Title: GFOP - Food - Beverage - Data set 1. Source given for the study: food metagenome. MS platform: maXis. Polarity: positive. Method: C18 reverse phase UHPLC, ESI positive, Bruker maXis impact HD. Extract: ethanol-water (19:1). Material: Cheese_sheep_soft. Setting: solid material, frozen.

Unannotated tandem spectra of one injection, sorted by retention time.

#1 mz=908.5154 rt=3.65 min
mz, I(rel)
201.1176, 7
226.1127, 9
226.1494, 6
244.1229, 66
245.1259, 9
343.1888, 6
354.2047, 16
425.2404, 7
524.3066, 14
737.4237, 22
737.9258, 19
738.4266, 8
740.4111, 6
786.9565, 39
787.4584, 36
787.9594, 18
853.4930, 8
908.5143, 100

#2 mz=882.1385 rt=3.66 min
mz, I(rel)
173.1239, 15
201.1183, 15
216.0924, 20
226.1138, 15
231.0914, 25
354.2042, 17
446.1775, 16
515.1971, 22
533.2066, 29
628.2781, 29
629.2796, 19
646.2877, 29
647.2908, 17
747.3331, 19
878.4246, 63
879.4278, 60
880.4297, 21
882.1382, 100

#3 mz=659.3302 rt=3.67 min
mz, I(rel)
70.0650, 4
171.1101, 4
217.1301, 22
245.1099, 100
246.1133, 13
268.1614, 11
387.2334, 4
392.1760, 8
415.2278, 4
489.2273, 22
490.2302, 6
659.3301, 4

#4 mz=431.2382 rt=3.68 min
mz, I(rel)
84.0805, 5
86.0954, 14
129.0998, 7
132.1000, 15
136.0733, 7
173.1256, 100
174.1295, 7
187.1405, 11
197.1251, 6
201.1203, 24
215.1356, 12
233.1456, 36
243.1299, 9
274.1514, 5
302.1661, 6
328.2194, 7
406.2038, 6
415.2477, 7

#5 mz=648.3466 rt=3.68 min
mz, I(rel)
105.0641, 18
173.1251, 15
201.1193, 19
215.1358, 18
216.0946, 100
233.1461, 34
245.1102, 14
285.1152, 93
286.1119, 16
302.1661, 17
303.1251, 80
304.1277, 13
370.2020, 15
398.1978, 33
415.2483, 15
416.2072, 15
517.2535, 18
648.3469, 13

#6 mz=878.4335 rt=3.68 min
mz, I(rel)
216.0945, 25
231.0938, 33
285.1148, 18
303.1250, 19
318.1258, 17
428.1724, 20
446.1818, 26
515.2017, 28
533.2125, 42
610.2747, 18
618.3008, 15
628.2841, 47
629.2836, 17
646.2936, 47
729.3299, 21
747.3409, 31
860.4221, 16
878.4334, 100

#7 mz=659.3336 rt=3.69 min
mz, I(rel)
171.1107, 4
217.1311, 23
245.1111, 100
246.1142, 13
268.1627, 10
387.2347, 4
392.1776, 8
489.2296, 19
490.2328, 5

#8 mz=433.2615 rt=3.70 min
mz, I(rel)
74.0597, 4
86.0956, 16
128.1051, 5
132.1004, 13
169.1315, 5
173.1266, 100
174.1290, 10
187.1427, 12
197.1282, 4
201.1212, 21
215.1374, 11
233.1468, 30
234.1494, 5
243.1312, 6
302.1658, 5
328.2206, 6
415.2495, 4

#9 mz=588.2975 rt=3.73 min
mz, I(rel)
70.0655, 8
120.0795, 6
166.0845, 30
169.1317, 82
170.1347, 9
181.0951, 16
197.1263, 69
198.1296, 8
209.0898, 22
263.1363, 100
264.1397, 17
298.1729, 5
326.1679, 64
327.1709, 12
374.1672, 12
392.1779, 12
588.2974, 28

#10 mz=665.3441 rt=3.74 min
mz, I(rel)
136.0739, 23
198.1215, 18
226.1161, 61
230.1249, 9
240.0959, 15
242.1480, 12
243.1316, 18
249.1573, 31
258.1138, 13
260.1583, 10
277.1513, 18
292.1258, 15
293.1107, 18
310.1366, 15
390.1629, 15
406.1934, 8
407.1889, 100
408.1932, 21

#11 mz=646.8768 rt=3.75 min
mz, I(rel)
130.0484, 4
147.0747, 25
173.1266, 12
201.1213, 8
226.1527, 14
227.1003, 7
244.1267, 100
245.1295, 13
438.3040, 5
634.4235, 10
635.4257, 4

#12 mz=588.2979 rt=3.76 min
mz, I(rel)
70.0654, 9
120.0797, 8
129.1010, 5
166.0845, 31
169.1320, 87
170.1339, 9
181.0954, 17
197.1266, 71
198.1290, 8
199.1054, 5
209.0902, 25
263.1367, 100
264.1401, 16
326.1682, 65
327.1716, 10
374.1667, 11
392.1788, 10
588.2974, 22

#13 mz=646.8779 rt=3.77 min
mz, I(rel)
70.0653, 5
129.1010, 4
130.0485, 5
147.0749, 28
173.1269, 13
201.1215, 9
226.1529, 17
227.1006, 7
244.1271, 100
245.1299, 14
325.2210, 4
438.3042, 6
634.4243, 10

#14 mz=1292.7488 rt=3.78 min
mz, I(rel)
226.1529, 3
244.1267, 2
416.2111, 1
438.3053, 2
440.2457, 1
553.3298, 1
634.4236, 2
641.3560, 1
740.4245, 6
741.4269, 2
853.5090, 11
854.5108, 4
855.5112, 1
877.5458, 2
878.5460, 1
1049.6288, 4
1050.6321, 2
1292.7484, 100

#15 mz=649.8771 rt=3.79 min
mz, I(rel)
147.0750, 23
173.1270, 11
201.1215, 8
226.1532, 14
227.1007, 7
244.1271, 100
245.1301, 13
438.3043, 5
634.4244, 10

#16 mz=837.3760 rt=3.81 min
mz, I(rel)
129.1016, 30
183.1472, 88
211.1432, 27
263.0677, 100
339.2003, 95
365.1801, 27
410.2350, 33
445.2083, 51
454.2276, 31
473.2039, 63
567.3092, 36
575.3155, 100
576.3181, 38
581.3653, 53
601.2601, 29
672.2956, 37
810.4457, 24
837.3766, 38

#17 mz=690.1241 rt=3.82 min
mz, I(rel)
70.0640, 34
86.0941, 74
101.0682, 33
129.0986, 71
173.1239, 76
183.1439, 56
198.1184, 33
200.0969, 46
201.0818, 60
201.1178, 68
226.1116, 100
226.1477, 86
323.1629, 47
354.2039, 55
368.1552, 48
413.1483, 57
425.2407, 39
428.2022, 71

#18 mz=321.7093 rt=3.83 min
mz, I(rel)
83.0588, 14
84.0425, 26
86.0945, 59
112.0840, 14
115.0831, 11
152.1027, 9
158.0887, 12
175.1136, 52
185.0969, 12
196.1390, 39
197.1225, 31
228.1643, 13
229.1476, 13
253.1584, 34
256.1633, 13
271.1690, 48
288.1955, 100
289.1966, 16

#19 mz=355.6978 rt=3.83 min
mz, I(rel)
70.0638, 49
72.0797, 17
86.0947, 33
127.0838, 25
155.0789, 14
169.1288, 60
181.0916, 100
183.1075, 18
185.1578, 12
197.1210, 41
199.1010, 58
209.0851, 91
211.1036, 15
215.1327, 46
227.0961, 19
228.1271, 13
280.1585, 16
308.1477, 20

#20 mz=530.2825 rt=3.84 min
mz, I(rel)
70.0648, 11
116.0670, 18
120.0776, 9
141.0993, 6
143.1125, 11
169.0932, 14
171.1101, 10
173.1254, 6
215.1328, 6
217.1263, 100
218.1307, 15
245.1213, 69
246.1245, 11
263.1312, 27
268.1584, 12
316.1566, 12
360.1818, 27
431.2196, 5

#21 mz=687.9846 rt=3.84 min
mz, I(rel)
86.0944, 26
173.1250, 25
183.1440, 39
201.1196, 26
226.1122, 49
285.0926, 38
323.1632, 65
331.1520, 40
368.1552, 78
368.6573, 28
391.1620, 37
413.1487, 75
416.6826, 45
428.2023, 100
429.2023, 29
533.2935, 37
542.2499, 49
686.3801, 83

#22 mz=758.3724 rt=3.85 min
mz, I(rel)
169.0887, 8
171.1406, 6
199.1341, 13
217.1228, 17
245.1017, 100
246.1048, 14
270.1678, 10
296.1460, 6
316.1501, 10
367.2162, 9
392.1628, 11
486.2843, 7
489.2112, 51
490.2140, 15
514.2777, 11
560.2446, 19
561.2473, 6
758.3723, 24

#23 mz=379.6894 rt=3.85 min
mz, I(rel)
70.0627, 32
72.0782, 17
120.0748, 42
141.0952, 37
169.0889, 38
171.1056, 8
171.1409, 76
172.1439, 9
174.1192, 10
199.1344, 71
200.1376, 8
217.1231, 58
227.0921, 9
245.1020, 100
246.1056, 11
252.1583, 15
270.1677, 20
296.1462, 10

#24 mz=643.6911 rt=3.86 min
mz, I(rel)
86.0927, 24
129.0957, 18
147.0692, 25
169.1252, 17
173.1201, 23
201.1135, 31
226.1081, 36
226.1439, 36
244.1177, 100
354.1971, 37
356.1753, 15
384.2061, 35
384.7071, 15
425.2311, 47
426.2322, 16
496.3007, 14
524.2941, 70
525.2968, 21

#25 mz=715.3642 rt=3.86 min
mz, I(rel)
86.0928, 20
183.1039, 19
200.1293, 37
228.1233, 100
244.0808, 75
357.1598, 76
358.1189, 41
409.1528, 22
426.1792, 23
454.1725, 40
471.1975, 92
472.1962, 28
539.2577, 24
556.2829, 33
567.2503, 27
584.2756, 77
585.2729, 29
715.3647, 54

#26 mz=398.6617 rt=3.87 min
mz, I(rel)
72.0781, 7
198.0948, 7
212.0973, 9
221.1021, 8
227.0853, 8
228.0909, 8
263.1197, 22
311.1425, 33
319.0797, 8
325.1380, 6
326.1263, 14
334.1435, 100
335.1465, 8
341.1326, 9
375.6604, 37
376.1642, 15
389.6554, 7
398.6611, 27

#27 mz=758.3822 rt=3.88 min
mz, I(rel)
169.0911, 7
171.1430, 6
199.1369, 12
217.1257, 15
245.1049, 100
246.1081, 13
270.1713, 9
296.1499, 5
316.1546, 9
367.2211, 7
392.1679, 10
486.2906, 6
489.2171, 43
490.2204, 12
514.2841, 9
560.2517, 16
561.2548, 5
758.3818, 18

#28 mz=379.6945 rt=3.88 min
mz, I(rel)
70.0637, 36
72.0791, 18
120.0762, 48
141.0969, 42
148.0548, 8
169.0910, 41
171.1074, 8
171.1429, 85
172.1461, 8
174.1213, 10
199.1369, 78
217.1255, 59
227.0938, 9
245.1054, 100
246.1079, 12
252.1612, 16
270.1714, 19
296.1500, 9

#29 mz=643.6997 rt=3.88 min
mz, I(rel)
86.0939, 25
129.0972, 19
147.0706, 27
169.1271, 16
173.1219, 22
201.1155, 29
226.1104, 45
226.1461, 36
244.1203, 100
296.1881, 13
354.2009, 37
356.1808, 14
384.2104, 31
425.2357, 43
426.2389, 13
438.2906, 14
524.3007, 65
525.3037, 19

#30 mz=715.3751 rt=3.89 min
mz, I(rel)
86.0936, 46
185.1586, 74
200.1318, 40
213.1512, 35
226.1119, 36
226.1464, 38
228.1255, 100
244.0845, 63
357.1643, 75
358.1226, 37
454.1763, 35
471.2035, 68
472.2030, 26
556.2905, 25
567.2570, 26
584.2833, 73
585.2814, 32
715.3735, 42

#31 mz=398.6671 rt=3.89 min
mz, I(rel)
70.0639, 14
72.0789, 19
115.0824, 15
116.0658, 12
120.0765, 100
136.0707, 37
219.1422, 31
239.1419, 20
263.1247, 19
275.1414, 14
311.1476, 26
321.1441, 11
326.1358, 11
334.1476, 45
334.6518, 22
375.6639, 31
376.1656, 12
398.6696, 13

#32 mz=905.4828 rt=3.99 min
mz, I(rel)
244.0924, 2
358.1357, 2
471.2199, 2
662.3982, 1
663.4062, 1
740.4023, 1
758.4149, 3
759.4177, 1
888.4574, 1
889.4557, 1
905.4826, 100

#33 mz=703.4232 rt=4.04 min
mz, I(rel)
147.0757, 19
201.1232, 5
226.1547, 8
227.1021, 5
244.1286, 100
245.1317, 13
634.4276, 10

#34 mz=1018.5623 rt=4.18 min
mz, I(rel)
357.1764, 1
428.2122, 1
471.2180, 1
584.2999, 1
662.3926, 1
853.4840, 1
871.4944, 2
872.4973, 1
1018.5620, 100

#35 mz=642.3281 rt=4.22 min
mz, I(rel)
136.0741, 37
150.0895, 29
164.1050, 22
180.0998, 36
212.1255, 24
216.1212, 64
243.1315, 23
263.1722, 66
275.1719, 23
293.1818, 50
303.1667, 38
311.1930, 30
598.3203, 73
598.8221, 44
604.3221, 27
604.8202, 23
613.3257, 100
613.8267, 55

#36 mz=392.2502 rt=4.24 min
mz, I(rel)
86.0959, 14
120.0793, 100
121.0825, 9
233.1622, 26
245.1834, 7

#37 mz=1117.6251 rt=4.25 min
mz, I(rel)
662.3927, 1
970.5580, 1
1117.6259, 100

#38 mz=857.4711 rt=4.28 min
mz, I(rel)
199.1427, 7
217.1315, 12
227.1003, 17
245.1257, 11
270.1786, 8
316.1631, 7
344.1788, 100
345.1817, 18
367.2312, 7
471.2196, 5
486.3032, 7
491.2468, 9
514.2986, 13
588.2981, 59
589.3011, 21
659.3348, 19
660.3377, 7
857.4703, 32

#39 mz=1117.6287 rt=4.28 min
mz, I(rel)
428.2122, 1
662.3931, 1
678.3403, 1
970.5620, 1
1117.6287, 100

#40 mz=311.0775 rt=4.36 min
mz, I(rel)
92.0488, 19
108.0434, 35
141.0519, 4
154.0592, 11
155.0672, 9
156.0098, 44
156.0753, 100
157.0781, 6
173.0566, 8
218.0208, 8
230.0779, 6
245.1009, 12
311.0778, 19

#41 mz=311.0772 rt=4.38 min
mz, I(rel)
92.0487, 18
108.0431, 32
141.0521, 4
154.0586, 12
155.0669, 8
156.0094, 35
156.0749, 100
157.0778, 7
173.0572, 10
218.0188, 8
230.0778, 5
245.0998, 12
311.0763, 19

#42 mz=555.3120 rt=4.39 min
mz, I(rel)
86.0958, 32
120.0789, 72
121.0824, 8
136.0731, 9
182.0789, 16
199.1781, 12
227.1735, 6
233.1618, 100
234.1655, 19
261.1565, 56
262.1576, 11
295.1614, 32
296.1649, 5
374.2387, 6

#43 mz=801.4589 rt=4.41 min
mz, I(rel)
147.0744, 36
183.1469, 19
211.1417, 31
217.0794, 18
246.1418, 36
310.2092, 18
456.2771, 47
457.2802, 13
573.8226, 20
574.3259, 13
622.3502, 17
622.8497, 12
666.4114, 12
678.8911, 24
679.3916, 18
728.4252, 19
728.9253, 16
801.4583, 100

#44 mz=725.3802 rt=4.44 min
mz, I(rel)
70.0656, 4
136.0745, 11
173.1271, 16
201.1213, 53
202.1241, 7
226.1522, 4
235.1407, 5
255.1656, 4
261.1204, 5
263.1361, 100
264.1400, 17
300.1886, 57
301.1926, 8
426.1989, 22
427.1997, 7
463.2538, 7

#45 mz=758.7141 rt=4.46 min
mz, I(rel)
183.1473, 37
285.0989, 31
323.1693, 70
368.1621, 89
368.6638, 37
391.1690, 26
392.1892, 39
413.1558, 62
416.6885, 74
417.1903, 33
473.2297, 39
533.3029, 48
540.7584, 32
542.2590, 34
640.3610, 34
689.3265, 55
735.3175, 100
736.3222, 41

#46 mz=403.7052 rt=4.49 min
mz, I(rel)
70.0656, 7
72.0813, 4
103.0525, 4
120.0797, 100
121.0831, 12
141.1011, 28
166.0854, 20
169.0959, 30
199.1062, 19
217.1315, 20
227.1006, 24
245.1253, 15
270.1594, 5
298.1529, 15
316.1628, 9

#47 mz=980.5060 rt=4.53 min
mz, I(rel)
183.1487, 9
323.1700, 21
331.1606, 24
395.2279, 10
428.2127, 100
429.2156, 22
533.3069, 12
542.2621, 26
575.2803, 11
689.3301, 23
690.3331, 10
864.4499, 12
864.7836, 16
865.1177, 12
934.4943, 11
934.8293, 17
935.1621, 16
935.4964, 9

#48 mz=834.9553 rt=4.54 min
mz, I(rel)
136.0752, 68
169.1328, 24
181.0960, 44
197.1274, 20
229.1532, 68
258.1073, 16
275.1032, 17
292.1281, 100
293.1325, 16
421.1710, 59
422.1721, 14
617.2914, 11
624.8751, 33
625.3772, 25
625.8795, 11
689.3937, 12
730.3773, 13
834.9560, 63

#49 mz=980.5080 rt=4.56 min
mz, I(rel)
183.1487, 10
323.1711, 21
331.1609, 24
395.2277, 10
428.2136, 100
429.2161, 23
533.3077, 12
542.2635, 27
575.2813, 10
689.3318, 23
690.3343, 10
864.4502, 9
864.7861, 15
865.1190, 12
934.4958, 11
934.8306, 16
935.1655, 14
935.4980, 9

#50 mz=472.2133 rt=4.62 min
mz, I(rel)
120.0799, 26
166.0864, 5
262.1086, 5
262.1261, 6
271.1327, 4
285.1243, 7
304.1457, 4
317.1361, 11
319.1433, 4
326.1415, 100
327.1439, 4
335.1459, 4
340.1395, 13
349.1457, 15
375.6776, 9
398.6783, 18
399.1797, 10
472.2161, 12

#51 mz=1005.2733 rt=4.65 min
mz, I(rel)
183.1493, 22
205.1177, 18
323.1711, 44
344.1826, 48
428.2130, 28
430.2259, 24
491.2510, 18
527.2813, 100
528.2847, 30
533.3076, 22
542.2614, 42
588.3013, 51
661.3488, 18
689.3315, 33
690.3354, 17
864.4509, 17
864.7830, 21
934.8306, 25

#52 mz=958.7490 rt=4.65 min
mz, I(rel)
183.1488, 15
244.1286, 42
278.1488, 9
296.1598, 12
323.1702, 16
341.1808, 100
342.1839, 19
395.2271, 14
488.2488, 10
533.3075, 14
542.2625, 29
543.2661, 10
661.3370, 9
689.3298, 23
864.7866, 11
865.1205, 9
934.8304, 10
935.1641, 10

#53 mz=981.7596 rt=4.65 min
mz, I(rel)
183.1484, 10
226.1181, 9
323.1705, 21
331.1611, 21
395.2288, 10
428.2132, 100
429.2162, 22
533.3069, 12
542.2628, 28
575.2814, 10
689.3309, 24
690.3339, 10
864.4504, 11
864.7841, 16
865.1188, 12
934.4947, 10
934.8303, 15
935.1639, 12

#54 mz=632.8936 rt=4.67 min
mz, I(rel)
86.0969, 41
183.1491, 59
211.1448, 39
231.1712, 75
376.2177, 32
398.7450, 39
404.7281, 50
405.2286, 24
412.7437, 33
413.2464, 20
441.3092, 20
447.2727, 35
461.2702, 100
461.7719, 58
503.8154, 32
504.3162, 20
517.8112, 43
518.3129, 27

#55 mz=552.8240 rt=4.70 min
mz, I(rel)
86.0967, 22
136.0756, 81
137.0792, 7
193.0967, 100
194.1009, 11
214.1558, 8
215.1392, 10
221.0920, 31
240.0973, 8
243.1342, 12
253.1663, 7
258.1076, 19
271.1768, 13
288.2031, 20
371.1915, 16
401.2878, 20
514.3715, 19
529.3453, 8

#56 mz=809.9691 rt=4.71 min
mz, I(rel)
169.1337, 100
183.1493, 33
197.1288, 67
211.1448, 30
212.1024, 32
230.1138, 73
240.0977, 37
258.1083, 89
310.2115, 28
338.1350, 31
342.2397, 65
409.2100, 27
437.2036, 42
681.4178, 82
681.9215, 66
800.9648, 52
801.4661, 47
809.9694, 80

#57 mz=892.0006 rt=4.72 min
mz, I(rel)
136.0751, 38
169.1332, 13
181.0968, 24
197.1279, 14
211.1434, 10
275.1020, 12
292.1284, 70
293.1318, 12
342.2381, 30
421.1713, 55
422.1750, 12
617.2925, 13
681.4171, 31
681.9188, 23
682.4205, 11
730.3760, 18
745.9385, 10
892.0006, 100

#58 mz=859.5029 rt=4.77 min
mz, I(rel)
169.1335, 44
197.1283, 32
230.1133, 45
231.1699, 25
240.0971, 22
258.1082, 55
437.2045, 28
441.3075, 29
567.3135, 20
615.8712, 27
616.3722, 19
730.9518, 50
731.4532, 43
731.9547, 22
850.4977, 42
850.9987, 43
851.4999, 27
859.5028, 100

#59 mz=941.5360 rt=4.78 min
mz, I(rel)
136.0753, 29
169.1334, 9
181.0968, 19
197.1281, 12
231.1699, 10
292.1288, 55
421.1717, 48
422.1742, 10
441.3071, 20
617.2930, 14
730.3768, 19
730.9520, 21
731.4531, 17
825.9527, 13
826.4545, 12
882.4946, 11
882.9959, 11
941.5361, 100

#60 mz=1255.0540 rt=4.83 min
mz, I(rel)
136.0763, 6
292.1308, 15
421.1750, 17
441.3102, 9
730.3827, 9
730.9582, 10
731.4594, 8
795.4792, 5
825.9585, 8
826.4603, 8
882.5014, 8
883.0035, 8
941.0416, 98
941.5430, 100
942.0445, 57
942.5463, 24
943.0474, 8
1151.7028, 7

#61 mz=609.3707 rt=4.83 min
mz, I(rel)
86.0979, 11
136.0763, 100
137.0791, 14
171.1129, 15
193.0993, 7
215.1438, 6
221.0957, 5
240.0991, 5
243.1343, 5
249.1611, 13
258.1111, 7
277.1555, 13
288.2061, 17
334.1793, 21
371.1989, 12
401.2899, 13
463.2243, 6
514.3718, 12

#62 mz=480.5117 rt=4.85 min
mz, I(rel)
86.0977, 7
119.0511, 8
136.0768, 100
137.0802, 10
147.0458, 10
169.1343, 11
181.0983, 35
227.1057, 5
258.1123, 5
275.1053, 6
292.1304, 28
293.1344, 5
338.1378, 6
421.1757, 14
445.2370, 6
457.7332, 12
458.2349, 8
466.2490, 7

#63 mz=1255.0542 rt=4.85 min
mz, I(rel)
136.0763, 7
292.1316, 20
421.1747, 21
441.3099, 11
617.2979, 5
730.3828, 10
730.9564, 11
731.4603, 9
825.9579, 9
826.4606, 7
882.5018, 8
883.0040, 7
941.0416, 98
941.5432, 100
942.0441, 56
942.5466, 24
943.0472, 8
1151.7007, 7

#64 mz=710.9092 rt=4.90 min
mz, I(rel)
166.0876, 16
199.1096, 34
227.1046, 100
228.1075, 13
253.1688, 11
265.1570, 25
298.1784, 11
326.1742, 41
392.2517, 21
392.7527, 10
491.2551, 43
492.2581, 14
578.8348, 13
579.3358, 10
615.4044, 22
658.4470, 11
686.4418, 63
687.4441, 26

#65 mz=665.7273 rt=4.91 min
mz, I(rel)
86.0975, 56
101.0731, 30
136.0767, 99
169.1345, 41
183.1513, 38
197.1308, 29
211.1454, 21
230.1149, 31
231.1727, 100
249.1622, 99
258.1106, 70
277.1573, 39
292.1312, 43
405.2166, 74
421.1753, 24
510.8091, 20
534.2621, 49
622.0327, 19

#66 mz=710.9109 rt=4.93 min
mz, I(rel)
120.0817, 10
166.0879, 17
199.1097, 36
227.1045, 100
228.1082, 13
253.1672, 10
265.1566, 21
298.1788, 10
326.1746, 38
392.2526, 20
392.7523, 10
491.2563, 35
492.2585, 11
516.3352, 10
615.4053, 22
658.4459, 11
686.4427, 52
687.4457, 25

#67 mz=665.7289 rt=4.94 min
mz, I(rel)
86.0976, 57
101.0725, 32
118.0872, 19
136.0766, 100
169.1351, 39
181.0990, 19
183.1494, 31
197.1302, 36
211.1465, 21
230.1161, 27
231.1726, 89
249.1623, 89
258.1105, 60
277.1581, 48
292.1326, 43
405.2182, 66
421.1768, 22
534.2608, 42

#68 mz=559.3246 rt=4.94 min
mz, I(rel)
72.0820, 13
86.0979, 13
120.0816, 51
166.0878, 47
169.0988, 13
185.1669, 79
199.1104, 30
213.1619, 79
217.1353, 41
227.1043, 100
245.1318, 50
265.1559, 19
312.2325, 38
316.1725, 13
326.1750, 28
383.2692, 19
471.2302, 28
491.2534, 19

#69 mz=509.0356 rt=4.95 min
mz, I(rel)
70.0672, 21
86.0979, 33
120.0824, 100
132.1033, 16
136.0775, 61
137.0792, 15
169.1335, 20
183.1517, 35
187.1093, 39
199.1087, 28
211.1457, 19
217.1342, 32
227.1043, 58
245.1308, 29
249.1605, 13
326.1729, 33
339.2054, 33
410.2438, 23

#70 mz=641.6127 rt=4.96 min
mz, I(rel)
86.0979, 53
129.1035, 35
131.1193, 21
136.0770, 100
214.1575, 18
239.1530, 20
240.1375, 23
242.1534, 36
271.1785, 26
288.2068, 39
343.2006, 17
373.1791, 17
401.2924, 67
402.2955, 18
514.3771, 56
515.3787, 19
614.3191, 19
625.4116, 21

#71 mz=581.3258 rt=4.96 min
mz, I(rel)
84.0460, 15
84.0825, 28
86.0976, 30
129.1032, 42
136.0773, 100
240.1364, 15
271.1808, 21
288.2071, 48
356.1490, 14
373.1759, 27
401.2897, 70
402.2926, 15
444.2502, 21
453.2174, 15
472.2483, 17
514.3796, 43
515.3835, 17
529.3521, 20

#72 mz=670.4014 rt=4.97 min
mz, I(rel)
70.0667, 23
86.0979, 41
132.1027, 29
136.0767, 100
169.1349, 20
181.1000, 30
183.1512, 41
199.1826, 65
211.1469, 29
227.1787, 68
258.1109, 25
292.1334, 67
342.2440, 30
390.2416, 22
421.1762, 39
534.2611, 21
622.0372, 24
647.3469, 39

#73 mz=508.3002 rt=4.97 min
mz, I(rel)
86.0983, 32
120.0820, 47
132.1036, 20
142.0874, 23
172.1107, 11
183.1512, 56
187.1100, 100
188.1126, 11
200.1047, 16
211.1465, 36
242.1525, 10
245.1887, 11
313.1896, 10
339.2065, 85
340.2086, 19
347.1750, 16
410.2457, 54
411.2479, 13

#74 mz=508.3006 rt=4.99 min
mz, I(rel)
86.0975, 26
101.0723, 11
120.0821, 40
132.1029, 20
142.0874, 18
172.1093, 13
183.1513, 61
187.1091, 100
200.1057, 15
211.1461, 26
242.1519, 11
245.1874, 12
312.1588, 14
339.2072, 79
340.2079, 20
347.1746, 14
410.2455, 46
411.2478, 14
